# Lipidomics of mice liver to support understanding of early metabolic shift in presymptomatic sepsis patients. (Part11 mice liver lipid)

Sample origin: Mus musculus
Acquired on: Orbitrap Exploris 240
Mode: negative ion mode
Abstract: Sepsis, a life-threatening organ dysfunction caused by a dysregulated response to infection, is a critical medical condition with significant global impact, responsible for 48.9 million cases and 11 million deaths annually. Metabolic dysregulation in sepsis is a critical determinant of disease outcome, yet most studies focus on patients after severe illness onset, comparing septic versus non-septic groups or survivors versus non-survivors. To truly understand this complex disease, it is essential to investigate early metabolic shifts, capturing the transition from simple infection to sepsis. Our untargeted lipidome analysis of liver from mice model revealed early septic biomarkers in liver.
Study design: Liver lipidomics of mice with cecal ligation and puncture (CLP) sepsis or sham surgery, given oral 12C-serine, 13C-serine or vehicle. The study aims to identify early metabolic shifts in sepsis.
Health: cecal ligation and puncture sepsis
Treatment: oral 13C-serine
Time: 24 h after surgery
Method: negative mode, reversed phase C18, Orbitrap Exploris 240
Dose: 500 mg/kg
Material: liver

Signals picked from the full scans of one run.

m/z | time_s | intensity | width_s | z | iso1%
240.059 | 852 | 1.2e5 | 5 | - | -
1435.310 | 852 | 1.1e5 | 5 | 1 | 136
1425.188 | 852 | 1.1e5 | 4 | 1 | 81
1441.280 | 852 | 1.0e5 | 3 | 1 | 116
1057.636 | 852 | 9.8e4 | 4 | - | -
1461.282 | 852 | 8.0e4 | 3 | - | -
744.140 | 852 | 7.5e4 | 5 | - | -
1462.190 | 852 | 7.4e4 | 3 | 1 | 50
387.097 | 852 | 7.3e4 | 3 | - | -
1365.297 | 852 | 6.9e4 | 3 | 1 | 82
1448.205 | 852 | 6.5e4 | 4 | 1 | 134
1025.253 | 852 | 6.2e4 | 3 | - | -
1410.213 | 853 | 1.8e5 | 4 | 1 | 121
297.047 | 853 | 1.6e5 | 4 | - | -
849.661 | 853 | 1.1e5 | 5 | 1 | 71
1063.653 | 853 | 1.0e5 | 5 | 1 | 78
225.025 | 853 | 1.0e5 | 3 | - | -
917.649 | 853 | 8.2e4 | 5 | 1 | 52
985.637 | 853 | 7.9e4 | 3 | 1 | 49
1420.234 | 853 | 7.7e4 | 3 | - | -
201.071 | 853 | 7.2e4 | 5 | - | -
989.648 | 853 | 7.0e4 | 5 | 1 | 68
241.056 | 853 | 6.0e4 | 5 | - | -
1012.652 | 853 | 5.6e4 | 5 | - | -
995.665 | 853 | 2.0e5 | 5 | 1 | 81
756.373 | 855 | 1.2e5 | 4 | 1 | 39
684.546 | 855 | 1.1e5 | 3 | - | -
807.486 | 855 | 6.9e4 | 3 | 1 | 44
1251.215 | 855 | 5.8e4 | 5 | - | -
240.929 | 855 | 5.8e4 | 42 | - | -
753.531 | 855 | 2.4e5 | 3 | 1 | 46
766.401 | 855 | 1.1e5 | 4 | 1 | 58
1158.167 | 855 | 8.2e4 | 5 | - | -
675.515 | 855 | 6.9e4 | 4 | 1 | 51
752.534 | 855 | 6.5e4 | 3 | - | -
801.512 | 855 | 6.4e4 | 3 | - | -
702.534 | 855 | 6.3e4 | 4 | - | -
1160.166 | 856 | 6.7e4 | 5 | 1 | 46
1157.168 | 856 | 5.8e4 | 6 | - | -
1257.287 | 858 | 3.1e5 | 4 | 1 | 113
1268.174 | 858 | 8.0e4 | 3 | 1 | 69
368.889 | 860 | 2.0e5 | 93 | - | -
650.868 | 861 | 1.5e5 | 61 | - | -
640.838 | 861 | 1.3e5 | 6 | - | -
370.886 | 861 | 9.2e4 | 10 | - | -
530.867 | 861 | 6.9e4 | 82 | - | -
718.616 | 861 | 2.7e5 | 4 | - | -
791.536 | 861 | 2.5e5 | 4 | 1 | 44
786.628 | 861 | 1.7e5 | 4 | - | -
259.934 | 861 | 1.5e5 | 114 | - | -
254.917 | 861 | 1.3e5 | 25 | - | -
726.540 | 861 | 1.2e5 | 5 | - | -
744.582 | 861 | 1.1e5 | 4 | 1 | 58
805.621 | 861 | 1.0e5 | 5 | - | -
598.854 | 861 | 8.1e4 | 58 | - | -
261.892 | 861 | 8.1e4 | 12 | - | -
679.368 | 861 | 8.1e4 | 7 | - | -
794.484 | 861 | 7.9e4 | 4 | - | -
599.870 | 861 | 7.6e4 | 6 | - | -
702.810 | 861 | 6.5e4 | 9 | - | -
531.883 | 861 | 6.3e4 | 9 | - | -
763.582 | 862 | 3.4e5 | 4 | 1 | 42
781.507 | 862 | 3.3e5 | 5 | 1 | 47
771.478 | 862 | 3.2e5 | 4 | 1 | 63
201.071 | 862 | 2.5e5 | 4 | - | -
719.620 | 862 | 2.2e5 | 4 | 1 | 43
1340.241 | 862 | 1.8e5 | 3 | - | -
646.615 | 862 | 1.7e5 | 4 | 1 | 43
787.633 | 862 | 1.4e5 | 4 | - | -
1217.134 | 862 | 1.3e5 | 5 | - | -
728.539 | 862 | 1.3e5 | 5 | 1 | 71
394.892 | 862 | 1.2e5 | 4 | - | -
1220.134 | 862 | 1.1e5 | 10 | 1 | 83
492.898 | 862 | 8.7e4 | 19 | - | -
750.577 | 862 | 7.4e4 | 3 | - | -
227.497 | 862 | 6.8e4 | 4 | - | -
1311.188 | 862 | 6.8e4 | 8 | - | -
216.937 | 862 | 6.1e4 | 90 | - | -
215.868 | 862 | 6.0e4 | 5 | - | -
582.880 | 863 | 2.6e5 | 22 | - | -
203.074 | 863 | 2.1e5 | 4 | - | -
504.864 | 863 | 1.6e5 | 91 | - | -
644.851 | 863 | 1.4e5 | 79 | - | -
1306.203 | 863 | 1.4e5 | 4 | 1 | 95
775.478 | 863 | 1.2e5 | 4 | - | -
731.631 | 863 | 1.1e5 | 3 | - | -
294.885 | 863 | 9.3e4 | 16 | - | -
356.923 | 863 | 8.9e4 | 11 | - | -
565.281 | 863 | 8.8e4 | 7 | - | -
322.904 | 863 | 8.5e4 | 10 | - | -
780.824 | 863 | 8.4e4 | 5 | - | -
502.138 | 863 | 7.9e4 | 8 | - | -
1423.174 | 863 | 7.5e4 | 8 | 1 | 98
656.816 | 863 | 7.4e4 | 6 | - | -
706.820 | 863 | 7.0e4 | 7 | - | -
234.912 | 863 | 6.1e4 | 12 | - | -
696.861 | 863 | 5.8e4 | 9 | - | -
812.564 | 863 | 5.6e4 | 4 | - | -
449.312 | 863 | 5.6e4 | 7 | - | -
446.906 | 863 | 2.8e5 | 255 | - | -
514.893 | 863 | 2.8e5 | 91 | - | -
718.855 | 863 | 1.4e5 | 7 | - | -
846.659 | 863 | 1.3e5 | 3 | - | -
736.565 | 863 | 9.0e4 | 3 | - | -
666.841 | 863 | 8.4e4 | 3 | - | -
770.798 | 863 | 6.0e4 | 11 | - | -
780.580 | 864 | 2.8e5 | 3 | 1 | 71
856.688 | 864 | 2.4e5 | 5 | 1 | 64
395.908 | 864 | 9.9e4 | 91 | - | -
924.677 | 864 | 9.7e4 | 3 | - | -
424.911 | 865 | 8.2e4 | 124 | - | -
1463.334 | 867 | 2.3e5 | 3 | 1 | 145
313.079 | 867 | 2.3e5 | 4 | 1 | 21
1409.326 | 867 | 2.2e5 | 3 | 1 | 119
1476.204 | 867 | 2.2e5 | 4 | 1 | 98
1474.205 | 867 | 1.1e5 | 4 | 1 | 133
224.027 | 867 | 1.0e5 | 4 | - | -
1484.232 | 867 | 8.4e4 | 3 | 1 | 124
297.047 | 867 | 8.3e4 | 5 | - | -
225.025 | 867 | 8.2e4 | 3 | - | -
712.838 | 867 | 7.7e4 | 90 | 1 | 22
1421.345 | 867 | 7.3e4 | 3 | 1 | 97
1408.325 | 867 | 1.5e5 | 5 | - | -
560.886 | 867 | 6.2e4 | 49 | - | -
707.611 | 873 | 1.2e5 | 4 | 1 | 65
762.622 | 873 | 1.2e5 | 4 | 1 | 62
684.607 | 873 | 2.9e5 | 4 | 1 | 67
711.625 | 873 | 2.3e5 | 3 | 1 | 50
1247.219 | 873 | 1.6e5 | 6 | 1 | 116
1217.134 | 873 | 1.2e5 | 4 | 1 | 98
1310.191 | 873 | 7.3e4 | 12 | 1 | 59
1221.133 | 873 | 6.6e4 | 4 | 1 | 38
1157.167 | 874 | 1.4e5 | 5 | 1 | 107
1235.256 | 874 | 9.8e4 | 4 | 1 | 58
1251.216 | 875 | 8.0e4 | 8 | 1 | 82
668.620 | 875 | 7.8e4 | 4 | 1 | 59
1331.306 | 875 | 1.6e5 | 4 | 1 | 127
1233.256 | 875 | 7.7e4 | 5 | 1 | 103
492.361 | 875 | 6.1e4 | 7 | - | -
205.840 | 875 | 5.9e4 | 11 | - | -
748.403 | 876 | 1.1e5 | 4 | 1 | 41
706.636 | 877 | 1.9e5 | 4 | 1 | 59
696.607 | 877 | 1.1e5 | 4 | - | -
719.613 | 877 | 7.5e4 | 3 | 1 | 58
723.626 | 877 | 6.9e4 | 4 | 1 | 68
693.597 | 879 | 3.0e5 | 4 | 1 | 58
748.607 | 879 | 2.1e5 | 5 | 1 | 58
794.597 | 879 | 1.0e5 | 3 | 1 | 72
566.835 | 879 | 5.7e4 | 45 | - | -
1486.350 | 880 | 2.7e5 | 3 | 1 | 89
239.060 | 880 | 2.6e5 | 3 | - | -
313.078 | 880 | 1.4e5 | 5 | 1 | 27
1482.344 | 880 | 1.3e5 | 4 | 1 | 144
224.027 | 880 | 7.0e4 | 3 | - | -
786.638 | 880 | 5.7e4 | 4 | - | -
1459.337 | 881 | 2.2e5 | 3 | 1 | 139
297.047 | 881 | 8.6e4 | 3 | - | -
225.025 | 881 | 6.0e4 | 3 | - | -
781.562 | 885 | 1.6e5 | 4 | 1 | 45
785.536 | 885 | 1.5e5 | 5 | 1 | 48
786.401 | 885 | 8.1e4 | 4 | 1 | 45
712.578 | 885 | 5.6e4 | 4 | - | -
713.575 | 886 | 2.2e5 | 4 | 1 | 42
784.404 | 886 | 8.3e4 | 4 | - | -
1188.251 | 889 | 7.8e4 | 5 | 1 | 107
1187.251 | 890 | 6.3e4 | 7 | - | -
779.598 | 890 | 5.9e4 | 7 | 1 | 42
1405.326 | 891 | 1.1e5 | 3 | 1 | 127
1157.168 | 891 | 9.6e4 | 7 | 1 | 111
720.651 | 891 | 6.5e4 | 3 | - | -
223.028 | 893 | 3.1e5 | 4 | - | -
313.079 | 893 | 1.2e5 | 5 | - | -
297.047 | 893 | 6.5e4 | 4 | - | -
808.612 | 894 | 1.6e5 | 5 | 1 | 64
1445.951 | 899 | 8.9e4 | 5 | 1 | 81
223.028 | 904 | 3.1e5 | 5 | - | -
308.917 | 905 | 6.1e4 | 47 | - | -
708.651 | 907 | 6.5e4 | 9 | - | -
1443.932 | 910 | 1.8e5 | 5 | 1 | 95
502.138 | 912 | 7.8e4 | 9 | 1 | 38
873.610 | 912 | 7.6e4 | 4 | 1 | 85
491.359 | 912 | 1.8e5 | 7 | 1 | 40
723.478 | 912 | 1.4e5 | 5 | 2 | 77
219.845 | 912 | 1.1e5 | 11 | - | -
421.226 | 912 | 1.1e5 | 41 | 1 | 22
212.911 | 912 | 1.1e5 | 56 | - | -
805.623 | 912 | 9.5e4 | 8 | - | -
1485.921 | 912 | 6.5e4 | 4 | 1 | 85
223.028 | 914 | 2.4e5 | 4 | - | -
1495.963 | 916 | 6.6e4 | 5 | 1 | 62
1473.980 | 917 | 2.4e5 | 5 | 1 | 83
1423.965 | 923 | 1.7e5 | 5 | 1 | 83
1445.947 | 924 | 7.0e4 | 6 | 1 | 83
223.028 | 925 | 1.6e5 | 5 | - | -
1475.996 | 928 | 1.6e5 | 5 | 1 | 88
768.709 | 930 | 6.2e4 | 13 | - | -
1451.996 | 939 | 2.7e5 | 5 | 1 | 83
1473.980 | 939 | 8.5e4 | 5 | 1 | 99
1478.011 | 941 | 7.3e4 | 5 | 1 | 76
806.626 | 954 | 6.1e4 | 17 | - | -
565.281 | 970 | 5.6e4 | 49 | - | -
1053.885 | 991 | 9.6e4 | 4 | 1 | 82
786.842 | 997 | 7.0e4 | 165 | - | -
666.841 | 998 | 6.7e4 | 121 | - | -
226.966 | 1010 | 2.0e5 | 270 | - | -
708.826 | 1010 | 9.5e4 | 142 | - | -
877.663 | 1010 | 8.1e4 | 7 | 1 | 77
572.852 | 1011 | 1.3e5 | 164 | - | -
491.359 | 1012 | 2.0e5 | 9 | 1 | 35
919.707 | 1012 | 1.1e5 | 7 | 1 | 74
776.814 | 1028 | 7.2e4 | 111 | - | -
498.915 | 1029 | 7.0e4 | 53 | - | -
463.896 | 1034 | 5.6e4 | 153 | - | -
844.801 | 1062 | 6.1e4 | 38 | - | -
352.912 | 1063 | 8.1e4 | 40 | - | -
326.188 | 1106 | 7.7e4 | 133 | - | -
286.861 | 1119 | 5.9e4 | 43 | - | -
205.840 | 1125 | 7.0e4 | 4 | - | -
207.837 | 1125 | 6.6e4 | 5 | - | -
277.184 | 1128 | 8.1e4 | 97 | - | -
223.985 | 1135 | 6.4e4 | 86 | - | -
255.922 | 1137 | 1.1e5 | 237 | - | -
313.880 | 1141 | 8.0e4 | 89 | - | -
297.153 | 1142 | 1.4e5 | 360 | - | -
311.169 | 1145 | 2.9e5 | 359 | - | -
296.890 | 1145 | 1.8e5 | 255 | - | -
391.897 | 1148 | 1.3e5 | 183 | - | -
265.148 | 1148 | 7.6e4 | 56 | - | -
231.932 | 1154 | 2.5e5 | 234 | - | -
325.184 | 1154 | 2.9e5 | 480 | - | -
228.903 | 1160 | 1.2e5 | 240 | - | -
291.200 | 1160 | 7.4e4 | 103 | - | -
261.892 | 1164 | 7.1e4 | 57 | - | -
288.859 | 1166 | 7.8e4 | 11 | - | -
543.846 | 1166 | 5.6e4 | 20 | - | -
312.172 | 1168 | 6.2e4 | 164 | - | -
449.855 | 1171 | 6.3e4 | 57 | - | -
323.909 | 1179 | 1.9e5 | 176 | - | -
364.877 | 1179 | 1.3e5 | 168 | - | -
493.852 | 1185 | 8.1e4 | 89 | - | -
379.156 | 1185 | 9.6e4 | 207 | - | -
585.830 | 1187 | 6.7e4 | 125 | - | -
529.869 | 1189 | 6.1e4 | 28 | - | -
329.085 | 1190 | 7.7e4 | 178 | - | -
342.969 | 1190 | 5.8e4 | 22 | - | -
432.865 | 1191 | 1.3e5 | 180 | - | -
366.874 | 1192 | 7.5e4 | 176 | - | -
230.900 | 1196 | 9.2e4 | 103 | - | -
206.994 | 1196 | 7.5e4 | 58 | - | -
611.832 | 1200 | 6.0e4 | 63 | - | -
512.927 | 1203 | 5.9e4 | 64 | - | -
517.842 | 1204 | 6.1e4 | 20 | - | -
789.791 | 1204 | 5.7e4 | 20 | - | -
298.887 | 1209 | 1.3e5 | 222 | - | -
774.799 | 1209 | 7.7e4 | 72 | - | -
529.146 | 1211 | 6.2e4 | 31 | - | -
996.822 | 1211 | 5.6e4 | 43 | - | -
447.143 | 1211 | 5.6e4 | 24 | - | -
376.952 | 1215 | 8.0e4 | 66 | - | -
725.814 | 1215 | 5.6e4 | 10 | - | -
799.820 | 1215 | 1.2e5 | 50 | - | -
867.807 | 1217 | 8.8e4 | 63 | - | -
458.867 | 1217 | 8.5e4 | 104 | - | -
945.825 | 1217 | 6.5e4 | 8 | - | -
747.805 | 1220 | 6.5e4 | 45 | - | -
694.785 | 1221 | 6.0e4 | 98 | - | -
469.913 | 1222 | 2.2e5 | 155 | - | -
560.808 | 1222 | 6.4e4 | 19 | - | -
265.951 | 1223 | 2.9e5 | 211 | - | -
206.942 | 1223 | 7.2e4 | 12 | - | -
393.171 | 1224 | 1.1e5 | 204 | - | -
257.919 | 1224 | 5.8e4 | 48 | - | -
595.859 | 1225 | 1.7e5 | 122 | - | -
706.812 | 1228 | 9.4e4 | 41 | - | -
789.790 | 1230 | 5.8e4 | 32 | - | -
394.891 | 1231 | 1.8e5 | 7 | - | -
326.903 | 1231 | 9.8e4 | 3 | - | -
530.867 | 1231 | 7.7e4 | 11 | - | -
384.862 | 1231 | 7.1e4 | 6 | - | -
364.938 | 1232 | 5.8e4 | 12 | - | -
720.789 | 1232 | 7.0e4 | 34 | - | -
679.818 | 1234 | 6.7e4 | 29 | - | -
201.941 | 1234 | 9.6e4 | 55 | - | -
653.817 | 1234 | 7.5e4 | 22 | - | -
652.802 | 1237 | 7.6e4 | 33 | - | -
528.852 | 1237 | 6.9e4 | 14 | - | -
527.872 | 1238 | 1.5e5 | 175 | - | -
772.801 | 1238 | 1.2e5 | 63 | - | -
731.833 | 1238 | 1.2e5 | 86 | - | -
502.850 | 1238 | 9.9e4 | 134 | - | -
788.777 | 1238 | 7.0e4 | 35 | - | -
357.877 | 1239 | 9.5e4 | 156 | - | -
243.953 | 1239 | 8.5e4 | 24 | - | -
665.844 | 1240 | 5.7e4 | 72 | - | -
721.804 | 1240 | 7.4e4 | 27 | - | -
393.893 | 1240 | 7.2e4 | 39 | - | -
461.159 | 1241 | 5.7e4 | 33 | - | -
407.187 | 1242 | 5.6e4 | 33 | - | -
240.929 | 1242 | 1.7e5 | 179 | - | -
628.795 | 1243 | 5.8e4 | 27 | - | -
537.901 | 1246 | 2.4e5 | 109 | - | -
502.138 | 1247 | 6.1e4 | 16 | - | -
410.956 | 1247 | 5.6e4 | 82 | - | -
597.856 | 1249 | 7.1e4 | 54 | - | -
333.938 | 1250 | 3.4e5 | 138 | - | -
570.837 | 1250 | 1.2e5 | 81 | - | -
204.940 | 1250 | 1.2e5 | 230 | - | -
425.865 | 1251 | 7.3e4 | 39 | - | -
553.874 | 1251 | 7.0e4 | 16 | - | -
325.906 | 1251 | 9.8e4 | 34 | - | -
558.811 | 1251 | 6.6e4 | 5 | - | -
308.916 | 1252 | 2.0e5 | 183 | - | -
694.785 | 1253 | 5.9e4 | 8 | - | -
459.884 | 1253 | 1.4e5 | 178 | - | -
367.906 | 1255 | 3.3e5 | 174 | - | -
401.925 | 1255 | 2.4e5 | 181 | - | -
299.919 | 1255 | 1.5e5 | 180 | - | -
655.814 | 1255 | 5.6e4 | 11 | - | -
435.894 | 1256 | 2.2e5 | 120 | 1 | 22
636.827 | 1257 | 1.7e5 | 98 | - | -
629.828 | 1257 | 6.8e4 | 10 | - | -
626.798 | 1257 | 6.3e4 | 11 | - | -
561.840 | 1257 | 6.3e4 | 38 | - | -
571.868 | 1257 | 1.3e5 | 18 | - | -
391.004 | 1257 | 5.6e4 | 41 | - | -
503.881 | 1258 | 2.0e5 | 94 | - | -
500.852 | 1258 | 1.7e5 | 109 | - | -
444.939 | 1258 | 8.3e4 | 27 | - | -
722.786 | 1258 | 6.2e4 | 22 | - | -
647.859 | 1258 | 5.7e4 | 25 | - | -
568.840 | 1259 | 1.8e5 | 106 | - | -
648.853 | 1259 | 1.6e5 | 10 | - | -
376.903 | 1259 | 1.6e5 | 81 | - | -
704.814 | 1259 | 1.6e5 | 43 | - | -
444.891 | 1259 | 1.6e5 | 109 | - | -
741.861 | 1259 | 1.4e5 | 67 | - | -
663.846 | 1259 | 1.4e5 | 90 | - | -
526.854 | 1259 | 1.4e5 | 86 | - | -
639.856 | 1259 | 1.2e5 | 10 | - | -
840.789 | 1259 | 1.2e5 | 19 | - | -
920.807 | 1259 | 1.2e5 | 7 | - | -
638.824 | 1259 | 1.1e5 | 67 | - | -
976.762 | 1259 | 9.7e4 | 7 | - | -
918.806 | 1259 | 2.8e5 | 4 | - | -
605.888 | 1259 | 2.5e5 | 88 | - | -
673.875 | 1259 | 2.1e5 | 75 | - | -
512.878 | 1259 | 1.8e5 | 79 | - | -
203.082 | 1259 | 1.6e5 | 8 | - | -
352.912 | 1259 | 1.4e5 | 7 | - | -
692.849 | 1259 | 1.2e5 | 6 | - | -
787.847 | 1259 | 1.2e5 | 7 | - | -
1054.780 | 1259 | 1.2e5 | 8 | - | -
488.886 | 1259 | 1.0e5 | 5 | - | -
707.844 | 1259 | 9.5e4 | 12 | - | -
910.774 | 1259 | 8.6e4 | 3 | - | -
908.776 | 1259 | 8.6e4 | 9 | - | -
842.787 | 1259 | 8.4e4 | 9 | - | -
689.848 | 1259 | 8.4e4 | 13 | - | -
311.944 | 1259 | 7.5e4 | 8 | - | -
216.937 | 1259 | 6.9e4 | 13 | - | -
420.898 | 1259 | 6.0e4 | 13 | - | -
850.819 | 1260 | 2.6e5 | 7 | - | -
934.785 | 1260 | 2.2e5 | 8 | 1 | 47
986.793 | 1260 | 2.1e5 | 5 | - | -
594.842 | 1260 | 1.9e5 | 76 | - | -
852.819 | 1260 | 1.8e5 | 7 | - | -
784.830 | 1260 | 1.7e5 | 7 | - | -
828.824 | 1260 | 1.4e5 | 4 | 1 | 65
1138.748 | 1260 | 1.3e5 | 4 | - | -
760.836 | 1260 | 1.3e5 | 5 | - | -
556.874 | 1260 | 1.2e5 | 7 | - | -
855.833 | 1260 | 1.2e5 | 7 | - | -
732.815 | 1260 | 1.1e5 | 7 | - | -
215.869 | 1260 | 1.0e5 | 4 | - | -
379.931 | 1260 | 1.0e5 | 3 | - | -
825.820 | 1260 | 9.7e4 | 8 | - | -
284.925 | 1260 | 9.1e4 | 3 | - | -
557.834 | 1260 | 8.4e4 | 6 | - | -
354.909 | 1260 | 7.9e4 | 3 | - | -
584.815 | 1260 | 6.8e4 | 45 | - | -
845.808 | 1260 | 6.7e4 | 5 | - | -
846.799 | 1260 | 6.4e4 | 7 | - | -
924.753 | 1260 | 6.0e4 | 20 | - | -
838.853 | 1261 | 3.5e5 | 5 | 1 | 22
203.087 | 1261 | 3.3e5 | 9 | - | -
343.995 | 1261 | 3.1e5 | 14 | - | -
371.901 | 1261 | 3.0e5 | 7 | - | -
996.823 | 1261 | 2.3e5 | 5 | - | -
439.888 | 1261 | 2.2e5 | 8 | - | -
906.841 | 1261 | 2.0e5 | 5 | - | -
711.838 | 1261 | 1.9e5 | 7 | - | -
643.850 | 1261 | 1.8e5 | 7 | - | -
507.875 | 1261 | 1.8e5 | 5 | - | -
708.829 | 1261 | 1.7e5 | 10 | - | -
201.071 | 1261 | 1.6e5 | 9 | - | -
974.828 | 1261 | 1.5e5 | 4 | - | -
779.824 | 1261 | 1.5e5 | 4 | 1 | 76
203.074 | 1261 | 1.4e5 | 6 | - | -
575.863 | 1261 | 1.4e5 | 5 | - | -
757.832 | 1261 | 1.4e5 | 5 | - | -
